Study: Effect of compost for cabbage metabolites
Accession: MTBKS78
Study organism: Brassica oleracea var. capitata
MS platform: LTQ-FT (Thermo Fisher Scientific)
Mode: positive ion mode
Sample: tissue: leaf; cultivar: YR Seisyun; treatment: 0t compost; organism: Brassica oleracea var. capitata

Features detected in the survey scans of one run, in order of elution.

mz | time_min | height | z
707.481 | 44.04 | 9.5e3 | -
541.281 | 44.08 | 3.3e4 | 3
726.391 | 44.08 | 1.1e4 | -
1123.716 | 44.11 | 2.5e4 | -
188.021 | 44.11 | 2.0e4 | -
556.172 | 44.11 | 1.3e4 | -
405.196 | 44.11 | 1.1e4 | -
405.447 | 44.11 | 9.4e3 | -
380.040 | 44.14 | 2.0e4 | -
338.341 | 44.14 | 1.5e4 | -
932.661 | 44.14 | 8.1e3 | -
327.271 | 44.20 | 1.8e4 | -
1102.619 | 44.20 | 9.8e3 | -
189.019 | 44.23 | 1.3e4 | -
1123.533 | 44.23 | 1.0e4 | -
382.029 | 44.26 | 3.2e4 | -
727.327 | 44.26 | 8.0e3 | -
932.577 | 44.32 | 1.4e4 | -
932.609 | 44.32 | 1.2e4 | -
657.264 | 44.32 | 8.3e3 | -
551.351 | 44.35 | 3.1e4 | -
1124.722 | 44.35 | 1.9e4 | -
1139.581 | 44.35 | 8.6e3 | -
718.546 | 44.44 | 1.7e4 | -
939.597 | 44.44 | 1.7e4 | -
249.206 | 44.44 | 1.4e4 | -
1119.766 | 44.44 | 9.5e3 | -
311.994 | 44.47 | 9.7e3 | -
727.348 | 44.47 | 8.3e3 | -
188.019 | 44.50 | 2.5e4 | -
540.604 | 44.50 | 7.8e3 | -
188.021 | 44.53 | 1.6e4 | -
960.574 | 44.53 | 1.6e4 | -
266.232 | 44.56 | 2.9e4 | -
309.997 | 44.56 | 2.5e4 | -
671.464 | 44.56 | 1.3e4 | -
541.274 | 44.56 | 1.0e4 | -
1278.706 | 44.59 | 1.4e4 | 1
1101.766 | 44.59 | 1.1e4 | -
684.467 | 44.59 | 1.1e4 | -
610.306 | 44.59 | 8.7e3 | -
559.363 | 44.59 | 7.8e3 | -
954.668 | 44.62 | 1.4e4 | -
1125.727 | 44.62 | 1.2e4 | -
609.238 | 44.62 | 1.2e4 | -
235.185 | 44.62 | 1.1e4 | -
477.309 | 44.62 | 1.0e4 | -
235.165 | 44.62 | 8.5e3 | -
376.022 | 44.65 | 2.1e4 | -
613.504 | 44.65 | 1.5e4 | -
335.258 | 44.65 | 1.1e4 | -
1142.660 | 44.65 | 1.0e4 | -
954.509 | 44.65 | 8.8e3 | -
540.622 | 44.65 | 8.0e3 | -
615.489 | 44.68 | 2.8e4 | -
304.636 | 44.68 | 1.1e4 | -
938.593 | 44.71 | 4.6e4 | -
308.000 | 44.71 | 3.3e4 | -
382.029 | 44.71 | 3.0e4 | -
1118.764 | 44.71 | 1.2e4 | -
739.455 | 44.71 | 1.2e4 | -
775.556 | 44.71 | 1.1e4 | -
376.051 | 44.71 | 1.0e4 | -
1133.743 | 44.74 | 2.5e4 | -
188.021 | 44.74 | 1.9e4 | -
776.524 | 44.74 | 1.7e4 | -
117.589 | 44.74 | 1.4e4 | -
727.329 | 44.74 | 9.5e3 | -
954.558 | 44.77 | 4.0e4 | 1
726.377 | 44.77 | 1.6e4 | -
1121.732 | 44.77 | 1.4e4 | -
778.539 | 44.77 | 1.3e4 | -
306.742 | 44.77 | 1.3e4 | -
469.353 | 44.81 | 3.6e4 | -
266.232 | 44.81 | 3.1e4 | -
658.416 | 44.81 | 2.9e4 | -
654.509 | 44.81 | 2.3e4 | -
1495.757 | 44.81 | 1.8e4 | -
189.018 | 44.81 | 1.6e4 | -
561.826 | 44.81 | 1.2e4 | -
629.193 | 44.81 | 1.2e4 | -
669.449 | 44.81 | 1.1e4 | -
477.310 | 44.81 | 1.1e4 | -
640.287 | 44.81 | 1.0e4 | -
614.461 | 44.81 | 1.0e4 | -
707.481 | 44.81 | 9.3e3 | -
306.736 | 44.81 | 8.7e3 | -
613.494 | 44.84 | 3.3e4 | -
537.149 | 44.84 | 1.4e4 | -
1101.632 | 44.84 | 1.4e4 | -
955.672 | 44.84 | 8.1e3 | -
954.645 | 44.87 | 2.1e4 | -
610.296 | 44.87 | 1.5e4 | -
937.532 | 44.87 | 1.2e4 | -
1134.749 | 44.87 | 1.2e4 | -
726.344 | 44.87 | 1.1e4 | -
715.455 | 44.90 | 2.6e4 | -
623.379 | 44.90 | 2.6e4 | -
757.526 | 44.90 | 1.4e4 | -
726.391 | 44.90 | 1.2e4 | -
1140.582 | 44.90 | 7.8e3 | -
1279.209 | 44.93 | 2.3e4 | -
775.497 | 44.93 | 1.7e4 | -
345.282 | 44.93 | 1.3e4 | -
775.520 | 44.96 | 1.9e4 | -
937.566 | 44.96 | 1.2e4 | -
615.466 | 44.96 | 8.4e3 | -
613.458 | 44.99 | 3.2e4 | -
1219.779 | 44.99 | 1.0e4 | -
724.463 | 44.99 | 1.0e4 | -
405.196 | 44.99 | 8.1e3 | -
614.509 | 44.99 | 8.0e3 | -
381.035 | 45.02 | 4.3e4 | -
959.571 | 45.02 | 3.4e4 | -
188.019 | 45.02 | 2.8e4 | -
380.039 | 45.02 | 2.3e4 | -
1278.703 | 45.02 | 1.6e4 | 1
383.367 | 45.02 | 1.4e4 | -
776.498 | 45.02 | 1.2e4 | -
338.342 | 45.02 | 1.2e4 | -
306.747 | 45.05 | 8.8e3 | -
610.309 | 45.05 | 8.5e3 | -
188.021 | 45.08 | 2.2e4 | -
975.545 | 45.08 | 1.4e4 | -
595.472 | 45.08 | 1.4e4 | -
716.459 | 45.08 | 1.3e4 | -
376.021 | 45.08 | 1.2e4 | -
327.271 | 45.11 | 2.5e4 | -
1124.722 | 45.11 | 2.3e4 | -
707.481 | 45.11 | 8.4e3 | -
383.367 | 45.14 | 1.7e4 | -
235.174 | 45.14 | 1.4e4 | -
377.046 | 45.14 | 1.2e4 | -
957.624 | 45.14 | 1.2e4 | -
117.591 | 45.14 | 8.3e3 | -
189.015 | 45.17 | 1.6e4 | -
477.292 | 45.17 | 1.2e4 | -
562.344 | 45.17 | 1.1e4 | -
1119.658 | 45.20 | 1.4e4 | -
609.239 | 45.20 | 1.4e4 | -
955.648 | 45.20 | 1.2e4 | -
304.636 | 45.20 | 9.7e3 | -
541.281 | 45.23 | 3.6e4 | -
955.672 | 45.23 | 8.7e3 | -
1132.739 | 45.26 | 3.7e4 | -
376.022 | 45.26 | 1.5e4 | -
1125.608 | 45.26 | 1.0e4 | -
266.232 | 45.29 | 3.1e4 | -
1134.746 | 45.29 | 1.0e4 | -
726.345 | 45.32 | 1.4e4 | -
405.196 | 45.32 | 1.0e4 | -
664.491 | 45.35 | 3.9e4 | 1
235.185 | 45.35 | 1.0e4 | -
269.813 | 45.41 | 1.7e4 | -
249.206 | 45.41 | 1.7e4 | -
811.905 | 45.41 | 1.5e4 | -
539.627 | 45.41 | 1.5e4 | -
311.994 | 45.41 | 1.3e4 | -
631.398 | 45.41 | 9.7e3 | -
1101.767 | 45.41 | 9.4e3 | -
1140.583 | 45.41 | 8.3e3 | -
383.366 | 45.44 | 1.1e4 | -
702.213 | 45.47 | 1.7e4 | -
810.939 | 45.47 | 1.5e4 | -
539.636 | 45.47 | 1.4e4 | -
359.749 | 45.47 | 1.3e4 | -
562.320 | 45.47 | 8.9e3 | -
378.049 | 45.47 | 7.9e3 | -
1124.721 | 45.50 | 2.2e4 | -
189.018 | 45.50 | 1.4e4 | -
378.018 | 45.50 | 1.3e4 | -
379.047 | 45.50 | 8.8e3 | -
463.130 | 45.53 | 2.2e4 | -
1101.737 | 45.53 | 1.3e4 | -
469.353 | 45.56 | 3.4e4 | -
382.029 | 45.56 | 3.0e4 | -
389.112 | 45.56 | 1.2e4 | -
850.545 | 45.56 | 8.1e3 | -
541.281 | 45.59 | 3.1e4 | -
1123.716 | 45.59 | 3.0e4 | -
495.114 | 45.59 | 2.3e4 | -
539.618 | 45.59 | 1.5e4 | -
813.500 | 45.59 | 9.8e3 | -
1119.769 | 45.59 | 7.9e3 | -
828.511 | 45.62 | 3.8e4 | -
188.018 | 45.62 | 2.7e4 | -
117.589 | 45.62 | 1.4e4 | -
235.165 | 45.62 | 1.3e4 | -
189.018 | 45.62 | 1.3e4 | -
716.535 | 45.65 | 1.3e4 | -
381.035 | 45.68 | 4.1e4 | -
757.558 | 45.68 | 3.6e4 | -
617.514 | 45.68 | 2.6e4 | -
812.516 | 45.68 | 1.4e4 | -
269.815 | 45.68 | 1.1e4 | -
595.472 | 45.68 | 1.0e4 | -
707.432 | 45.68 | 1.0e4 | -
223.539 | 45.72 | 1.2e4 | -
738.507 | 45.72 | 8.8e3 | -
726.443 | 45.75 | 1.6e4 | -
959.649 | 45.75 | 1.4e4 | -
117.591 | 45.75 | 8.5e3 | -
376.051 | 45.75 | 7.9e3 | -
382.029 | 45.78 | 3.2e4 | -
308.000 | 45.81 | 3.2e4 | -
756.539 | 45.81 | 1.3e4 | -
618.517 | 45.81 | 1.2e4 | -
188.019 | 45.84 | 2.5e4 | -
327.271 | 45.84 | 2.3e4 | -
740.523 | 45.84 | 1.6e4 | -
540.927 | 45.84 | 1.1e4 | -
266.232 | 45.87 | 2.6e4 | -
377.047 | 45.87 | 1.2e4 | -
1125.725 | 45.87 | 1.0e4 | -
236.186 | 45.90 | 1.7e4 | -
378.018 | 45.92 | 1.4e4 | -
640.286 | 45.92 | 8.8e3 | -
189.018 | 45.96 | 1.5e4 | -
756.516 | 45.96 | 1.5e4 | -
669.449 | 45.96 | 1.3e4 | -
1102.616 | 45.96 | 8.9e3 | -
304.646 | 45.96 | 8.5e3 | -
540.629 | 45.96 | 8.0e3 | -
327.271 | 45.99 | 2.5e4 | -
958.646 | 45.99 | 2.4e4 | -
1065.638 | 46.01 | 1.4e4 | -
469.353 | 46.04 | 3.6e4 | -
493.117 | 46.04 | 2.2e4 | -
1083.687 | 46.04 | 1.3e4 | -
1101.767 | 46.04 | 1.1e4 | -
834.522 | 46.07 | 1.3e4 | -
235.165 | 46.10 | 1.5e4 | -
818.914 | 46.10 | 1.4e4 | -
850.545 | 46.10 | 9.6e3 | -
327.271 | 46.13 | 2.5e4 | -
888.533 | 46.13 | 1.1e4 | -
308.000 | 46.16 | 3.3e4 | -
382.029 | 46.16 | 2.8e4 | -
188.019 | 46.16 | 2.5e4 | -
266.232 | 46.16 | 2.3e4 | -
345.282 | 46.16 | 1.6e4 | -
853.495 | 46.16 | 1.4e4 | -
1102.625 | 46.16 | 1.1e4 | -
117.591 | 46.16 | 9.7e3 | -
381.035 | 46.18 | 4.1e4 | -
716.458 | 46.18 | 1.3e4 | -
694.452 | 46.18 | 1.2e4 | -
541.281 | 46.21 | 3.6e4 | -
718.547 | 46.21 | 1.6e4 | -
539.616 | 46.21 | 1.5e4 | -
378.018 | 46.21 | 1.1e4 | -
1134.746 | 46.21 | 1.1e4 | -
559.364 | 46.21 | 9.4e3 | -
309.997 | 46.24 | 2.7e4 | -
376.021 | 46.24 | 1.8e4 | -
304.645 | 46.24 | 8.6e3 | -
188.020 | 46.27 | 3.0e4 | -
1124.721 | 46.27 | 2.4e4 | -
658.416 | 46.27 | 2.4e4 | -
117.589 | 46.27 | 1.3e4 | -
1119.766 | 46.27 | 9.0e3 | -
381.035 | 46.30 | 4.1e4 | 1
691.440 | 46.30 | 8.4e3 | -
1142.659 | 46.32 | 1.1e4 | -
376.022 | 46.35 | 1.8e4 | -
1219.779 | 46.35 | 1.3e4 | -
1123.535 | 46.35 | 1.1e4 | -
609.238 | 46.35 | 1.0e4 | -
810.454 | 46.35 | 1.0e4 | -
1102.638 | 46.35 | 9.4e3 | -
540.622 | 46.35 | 8.2e3 | -
663.454 | 46.35 | 8.1e3 | -
309.997 | 46.38 | 2.5e4 | -
631.396 | 46.38 | 1.4e4 | -
304.645 | 46.38 | 1.0e4 | -
311.995 | 46.38 | 1.0e4 | -
707.431 | 46.38 | 9.7e3 | -
237.187 | 46.38 | 8.2e3 | -
779.567 | 46.41 | 1.1e4 | -
900.532 | 46.47 | 3.6e4 | 1
609.270 | 46.47 | 2.6e4 | -
811.402 | 46.47 | 2.3e4 | -
381.035 | 46.50 | 4.4e4 | -
382.029 | 46.50 | 3.1e4 | -
811.920 | 46.50 | 3.1e4 | -
309.997 | 46.50 | 2.5e4 | -
883.506 | 46.50 | 2.2e4 | -
721.453 | 46.50 | 1.7e4 | -
345.282 | 46.50 | 1.7e4 | -
562.320 | 46.50 | 8.5e3 | -
811.872 | 46.50 | 8.2e3 | -
380.028 | 46.53 | 2.6e4 | -
756.539 | 46.53 | 1.4e4 | -
810.502 | 46.53 | 1.3e4 | -
810.939 | 46.53 | 1.1e4 | -
117.590 | 46.55 | 1.4e4 | -
269.813 | 46.58 | 1.1e4 | -
561.818 | 46.58 | 1.1e4 | -
308.000 | 46.61 | 2.8e4 | -
545.943 | 46.61 | 8.6e3 | -
188.019 | 46.64 | 2.9e4 | -
266.232 | 46.64 | 2.1e4 | -
223.538 | 46.64 | 9.3e3 | -
405.196 | 46.67 | 9.2e3 | -
850.545 | 46.67 | 8.5e3 | -
732.481 | 46.69 | 1.5e4 | -
253.086 | 46.69 | 1.4e4 | -
237.187 | 46.69 | 9.0e3 | -
308.000 | 46.72 | 3.3e4 | -
235.185 | 46.72 | 1.3e4 | -
378.018 | 46.72 | 1.1e4 | -
811.901 | 46.72 | 8.3e3 | -
595.472 | 46.75 | 7.9e3 | -
1124.722 | 46.78 | 2.5e4 | -
721.444 | 46.78 | 8.7e3 | -
327.271 | 46.81 | 2.9e4 | -
249.206 | 46.81 | 1.4e4 | -
540.928 | 46.81 | 8.2e3 | -
380.038 | 46.84 | 2.5e4 | -
309.997 | 46.84 | 2.4e4 | -
338.341 | 46.84 | 1.2e4 | -
266.232 | 46.86 | 2.6e4 | -
376.022 | 46.86 | 1.5e4 | -
1123.715 | 46.89 | 3.8e4 | -
284.294 | 46.89 | 3.0e4 | -
325.321 | 46.89 | 2.2e4 | -
776.233 | 46.89 | 9.6e3 | -
188.019 | 46.92 | 2.5e4 | -
537.149 | 46.92 | 2.1e4 | -
345.282 | 46.92 | 1.8e4 | -
397.383 | 46.92 | 1.1e4 | -
612.290 | 46.92 | 9.3e3 | -
188.021 | 46.95 | 1.6e4 | -
117.590 | 46.95 | 1.2e4 | -
223.539 | 46.98 | 1.0e4 | -
740.487 | 47.00 | 1.2e4 | -
1140.580 | 47.06 | 1.4e4 | -
732.480 | 47.06 | 1.3e4 | -
539.623 | 47.06 | 1.2e4 | -
540.604 | 47.06 | 1.2e4 | -
327.271 | 47.09 | 2.6e4 | -
858.558 | 47.09 | 2.0e4 | -
726.345 | 47.12 | 1.9e4 | -
818.914 | 47.12 | 1.5e4 | -
269.814 | 47.12 | 1.4e4 | -
610.306 | 47.12 | 9.2e3 | -
223.534 | 47.12 | 8.6e3 | -
998.627 | 47.12 | 8.1e3 | -
359.750 | 47.14 | 1.1e4 | -
376.022 | 47.17 | 1.5e4 | -
897.628 | 47.17 | 1.4e4 | -
812.420 | 47.20 | 9.6e3 | -
561.818 | 47.23 | 1.5e4 | -
810.939 | 47.23 | 1.1e4 | -
237.187 | 47.23 | 9.0e3 | -
117.589 | 47.26 | 1.2e4 | -
189.019 | 47.26 | 1.2e4 | -
223.536 | 47.26 | 8.0e3 | -
363.171 | 47.28 | 9.8e3 | -
850.545 | 47.28 | 8.0e3 | -
1118.765 | 47.31 | 1.3e4 | -
810.955 | 47.31 | 8.4e3 | -
1118.651 | 47.34 | 1.5e4 | -
562.320 | 47.34 | 1.1e4 | -
1102.620 | 47.37 | 8.0e3 | -
1123.715 | 47.39 | 4.2e4 | -
308.000 | 47.39 | 3.1e4 | -
1102.636 | 47.39 | 8.7e3 | -
327.271 | 47.42 | 2.3e4 | -
609.238 | 47.45 | 1.2e4 | -
1121.734 | 47.45 | 1.2e4 | -
539.621 | 47.48 | 1.3e4 | -
391.284 | 47.48 | 8.0e3 | -
188.019 | 47.50 | 2.8e4 | -
379.045 | 47.50 | 1.3e4 | -
612.290 | 47.50 | 1.0e4 | -
1125.725 | 47.50 | 1.0e4 | -
756.538 | 47.50 | 8.0e3 | -
363.181 | 47.53 | 7.9e3 | -
376.022 | 47.56 | 1.5e4 | -
189.018 | 47.58 | 1.9e4 | -
345.282 | 47.58 | 1.6e4 | -
1124.538 | 47.58 | 1.1e4 | -
304.645 | 47.58 | 9.8e3 | -
327.271 | 47.61 | 3.6e4 | -
308.000 | 47.61 | 3.6e4 | -
235.165 | 47.61 | 1.5e4 | -
561.818 | 47.61 | 1.2e4 | -
609.270 | 47.64 | 3.3e4 | -
856.543 | 47.67 | 3.0e4 | -
707.431 | 47.67 | 9.0e3 | -
469.353 | 47.69 | 3.2e4 | -
309.997 | 47.69 | 2.3e4 | -
1102.616 | 47.69 | 1.1e4 | -
308.000 | 47.72 | 3.3e4 | -
524.371 | 47.72 | 1.9e4 | -
235.165 | 47.72 | 1.5e4 | -
223.537 | 47.75 | 1.0e4 | -
117.589 | 47.77 | 1.5e4 | -
1102.634 | 47.77 | 1.2e4 | -
